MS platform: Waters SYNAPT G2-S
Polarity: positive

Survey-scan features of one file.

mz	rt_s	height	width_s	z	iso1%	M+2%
888.925	352	8.0e4	4	-	-	-
933.164	352	7.9e4	4	-	-	-
1169.141	352	7.9e4	12	-	-	-
1169.825	352	7.8e4	4	-	-	-
1107.321	352	7.7e4	4	-	-	-
984.958	352	7.6e4	7	1	96	-
1170.772	352	7.4e4	12	-	-	-
1100.069	352	7.0e4	4	-	-	-
1100.956	352	7.0e4	5	-	-	-
984.749	352	6.7e4	8	1	82	-
935.464	352	6.6e4	3	1	52	-
984.696	352	6.6e4	8	-	-	-
982.119	352	6.6e4	5	-	-	-
1036.342	352	6.6e4	4	3	122	-
936.162	352	6.4e4	7	2	122	-
982.066	352	6.4e4	5	-	-	-
1039.068	352	6.4e4	4	3	121	-
1166.642	352	6.3e4	5	-	-	-
982.012	352	6.3e4	4	-	-	-
1039.901	352	6.3e4	6	-	-	-
1168.513	352	6.3e4	4	1	101	-
984.378	352	5.8e4	4	-	-	-
935.612	352	5.8e4	3	2	139	-
891.818	352	5.7e4	3	-	-	-
1103.734	352	5.6e4	4	-	-	-
1097.304	352	5.4e4	4	1	97	-
1036.513	352	5.2e4	5	-	-	-
1103.602	352	5.2e4	8	1	11	-
1039.006	352	5.1e4	4	2	119	-
936.214	352	5.1e4	6	-	-	-
1107.185	352	4.9e4	4	-	-	-
984.007	352	4.7e4	4	1	52	89
1107.608	352	4.6e4	5	-	-	-
1168.195	352	4.5e4	7	2	162	-
933.263	352	4.5e4	5	-	-	-
1045.794	352	4.3e4	4	1	13	-
1107.249	352	4.3e4	4	-	-	-
1111.013	352	4.2e4	5	-	-	-
1172.202	352	4.2e4	7	-	-	-
1099.595	352	4.2e4	4	-	-	-
